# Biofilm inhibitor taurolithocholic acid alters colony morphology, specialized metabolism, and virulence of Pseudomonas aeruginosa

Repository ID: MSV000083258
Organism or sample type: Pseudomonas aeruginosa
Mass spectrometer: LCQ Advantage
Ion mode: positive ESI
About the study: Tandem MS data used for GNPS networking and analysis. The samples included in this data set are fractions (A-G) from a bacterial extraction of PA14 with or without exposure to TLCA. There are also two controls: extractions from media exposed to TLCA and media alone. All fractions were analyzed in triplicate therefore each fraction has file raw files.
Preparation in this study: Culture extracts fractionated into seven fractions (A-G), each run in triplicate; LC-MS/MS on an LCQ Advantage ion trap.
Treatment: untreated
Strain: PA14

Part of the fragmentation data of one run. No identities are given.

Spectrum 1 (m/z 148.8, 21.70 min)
strong (>30%): 148.6 134.4 116.7
medium (5-30%): 120.8
weak (<5%): 138.6 131.0 130.0 115.5 101.6 81.0

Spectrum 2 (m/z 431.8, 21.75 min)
strong (>30%): 413.1 402.6 365.2 359.4 356.9

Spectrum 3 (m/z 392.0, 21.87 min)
strong (>30%): 278.7 166.8 149.1
medium (5-30%): 279.8 260.4 163.0 150.2
weak (<5%): 392.1 360.0 277.7 261.5 180.7 166.2 112.6

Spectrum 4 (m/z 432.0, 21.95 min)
strong (>30%): 414.8 399.6
medium (5-30%): 417.6 396.7 384.5 335.4 315.1
weak (<5%): 403.2

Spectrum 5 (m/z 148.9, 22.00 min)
strong (>30%): 134.5 116.7
medium (5-30%): 133.8 118.7 116.0 102.0
weak (<5%): 148.7 138.9 104.8

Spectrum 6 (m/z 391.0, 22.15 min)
strong (>30%): 278.7 166.7 149.0
medium (5-30%): 260.4 180.7
weak (<5%): 373.1 364.2 259.6 258.4 163.0 112.8

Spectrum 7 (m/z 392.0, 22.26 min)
strong (>30%): 278.8 166.8 149.0
medium (5-30%): 260.5 180.8
weak (<5%): 356.7 279.7 278.1 259.8 259.1 167.8 163.0 150.1 112.5

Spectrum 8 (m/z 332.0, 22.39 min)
strong (>30%): 314.9 314.1 296.0 294.7 290.4 283.7 260.0 185.4
medium (5-30%): 286.0 281.9 269.5 215.8 143.8 139.4

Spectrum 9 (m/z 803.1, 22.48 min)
strong (>30%): 756.5 721.5 413.1
medium (5-30%): 708.0 694.7 614.2 580.8 571.6 477.9
weak (<5%): 600.4

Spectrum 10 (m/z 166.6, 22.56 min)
strong (>30%): 166.6 152.7 149.0 134.8 120.0
medium (5-30%): 152.0 150.9 149.6 111.1
weak (<5%): 137.4 133.2 120.8

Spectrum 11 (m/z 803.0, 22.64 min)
strong (>30%): 770.2 757.3 743.1 609.0 544.2 414.1
medium (5-30%): 793.7 784.3 741.7 682.9 663.0 657.9 527.0 283.6

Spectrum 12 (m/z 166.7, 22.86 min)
strong (>30%): 152.6 134.7 120.0
medium (5-30%): 149.9 149.0
weak (<5%): 166.8 151.3 133.4 124.3 106.9 56.8

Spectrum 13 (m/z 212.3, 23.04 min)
strong (>30%): 194.8 150.1
medium (5-30%): 192.4 176.9
weak (<5%): 169.4

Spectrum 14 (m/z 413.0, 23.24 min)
strong (>30%): 413.1 300.9
medium (5-30%): 397.8 394.8 320.1 302.2 300.3
weak (<5%): 411.2 402.5 375.7 336.0 321.5 194.2 170.6

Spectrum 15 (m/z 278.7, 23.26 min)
strong (>30%): 264.4 204.6 166.8 149.1
medium (5-30%): 278.8 276.8 275.8 270.1 260.8 250.0 232.9 221.8

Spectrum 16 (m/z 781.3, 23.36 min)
strong (>30%): 720.1 668.2 612.3
medium (5-30%): 734.3 709.7 696.1 684.2 679.5 642.9 260.7

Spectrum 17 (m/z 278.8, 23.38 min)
strong (>30%): 272.1 204.7 149.0
medium (5-30%): 269.0 262.1 249.1 237.0 232.4 221.6 195.1 166.6 164.4 128.6
weak (<5%): 260.4

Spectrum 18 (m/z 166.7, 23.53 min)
strong (>30%): 166.5 152.6 148.8 134.7
medium (5-30%): 149.4 147.5 133.7 120.2 102.0
weak (<5%): 118.6 104.4

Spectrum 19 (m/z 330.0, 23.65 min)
strong (>30%): 312.9 294.9 276.9
medium (5-30%): 330.2 326.9 301.9 286.9 268.0 259.0 250.8 240.9 192.8 182.5 95.1

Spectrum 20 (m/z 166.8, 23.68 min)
strong (>30%): 166.6 152.6 148.9 134.7
medium (5-30%): 133.6 130.9 120.0 106.9 74.7
weak (<5%): 150.9 120.9 108.8

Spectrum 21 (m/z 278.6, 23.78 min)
strong (>30%): 166.8 149.1
medium (5-30%): 262.0 250.8 244.7 222.1 214.6 209.8 204.8 203.2 164.9 116.0
weak (<5%): 250.1 209.2

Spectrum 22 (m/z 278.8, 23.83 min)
strong (>30%): 204.7 166.7 148.9
medium (5-30%): 263.5
weak (<5%): 271.8 246.9 222.9 180.7 165.9 162.9 152.7 148.1

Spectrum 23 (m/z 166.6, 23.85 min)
strong (>30%): 166.6 152.5 148.9 134.7
medium (5-30%): 161.4 154.9 133.6 132.7 121.1 120.1 106.9 72.8
weak (<5%): 147.9 122.6

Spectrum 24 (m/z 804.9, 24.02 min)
strong (>30%): 414.1 413.1
medium (5-30%): 741.3 723.2 719.2 703.7 692.1 630.2
weak (<5%): 775.5 769.2 726.9 406.4 363.6

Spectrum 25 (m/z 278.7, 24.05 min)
strong (>30%): 204.7 166.8 148.9
medium (5-30%): 237.8 204.0 181.0
weak (<5%): 279.0 264.7 260.8 222.8 203.0 182.4 165.5 162.9

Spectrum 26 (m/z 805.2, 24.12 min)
strong (>30%): 414.1 413.1
medium (5-30%): 674.7 671.7 551.0 301.9
weak (<5%): 719.5 713.1 700.8 690.3 666.2 227.2

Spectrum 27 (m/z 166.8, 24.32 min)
strong (>30%): 166.6 152.5 148.8 134.8
medium (5-30%): 151.1 149.6 120.0
weak (<5%): 133.9 132.6 96.9 95.0

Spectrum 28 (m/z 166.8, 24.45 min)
strong (>30%): 166.4 152.6 148.9 134.8 120.0
medium (5-30%): 163.8 151.1 133.8 74.9
weak (<5%): 106.6 104.9 81.8 73.9

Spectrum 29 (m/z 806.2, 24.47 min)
strong (>30%): 415.0 414.0 413.0
medium (5-30%): 760.7 738.0 724.9 724.1 684.1 659.2 629.4 596.3 547.1 454.9 446.7

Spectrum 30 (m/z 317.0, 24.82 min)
strong (>30%): 309.0 298.8 222.5
medium (5-30%): 300.7 286.2 280.8 269.4 263.0 254.7 236.6 209.5 178.5 172.8
weak (<5%): 312.9
